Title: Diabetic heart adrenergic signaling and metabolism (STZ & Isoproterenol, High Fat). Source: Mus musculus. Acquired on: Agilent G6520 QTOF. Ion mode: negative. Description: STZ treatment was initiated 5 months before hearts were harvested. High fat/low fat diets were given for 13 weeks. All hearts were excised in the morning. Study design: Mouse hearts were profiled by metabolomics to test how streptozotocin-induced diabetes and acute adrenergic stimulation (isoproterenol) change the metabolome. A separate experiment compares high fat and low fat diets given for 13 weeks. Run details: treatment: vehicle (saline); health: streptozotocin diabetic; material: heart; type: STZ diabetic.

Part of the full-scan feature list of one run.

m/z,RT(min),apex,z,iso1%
565.252,26.97,4.1e3,1,42
171.129,26.97,2.9e3,-,-
280.970,26.97,1.2e3,-,-
589.255,26.97,1.1e3,-,-
314.889,26.97,9.4e2,-,-
589.248,26.99,1.3e3,-,-
399.035,27.01,2.2e3,1,32
489.258,27.02,1.1e3,-,-
176.885,27.04,8.3e2,-,-
330.964,27.06,1.7e3,-,-
345.051,27.06,1.7e3,-,-
335.173,27.06,9.0e2,-,-
380.959,27.07,3.1e3,-,-
449.271,27.07,1.5e3,-,-
444.956,27.07,1.2e3,-,-
885.518,27.09,8.5e2,-,-
1100.258,27.11,1.2e3,-,-
256.222,27.11,1.0e3,-,-
1099.883,27.11,1.0e3,-,-
959.931,27.11,8.9e2,-,-
430.955,27.12,3.6e3,-,-
603.937,27.12,1.4e3,-,-
194.901,27.14,2.5e3,-,-
283.251,27.14,1.8e3,-,-
494.949,27.14,1.5e3,-,-
637.307,27.16,1.6e3,1,37
199.159,27.16,1.3e3,-,-
938.968,27.16,9.4e2,-,-
480.951,27.17,2.6e3,-,-
544.946,27.17,1.4e3,-,-
1100.125,27.17,1.2e3,-,-
1100.010,27.17,1.1e3,-,-
567.265,27.19,2.6e3,1,31
463.263,27.22,8.5e2,-,-
617.286,27.24,2.4e3,1,37
667.294,27.24,1.5e3,1,37
481.218,27.24,1.5e3,1,32
530.947,27.24,9.6e2,-,-
291.074,27.24,9.4e2,-,-
593.282,27.26,4.2e3,1,32
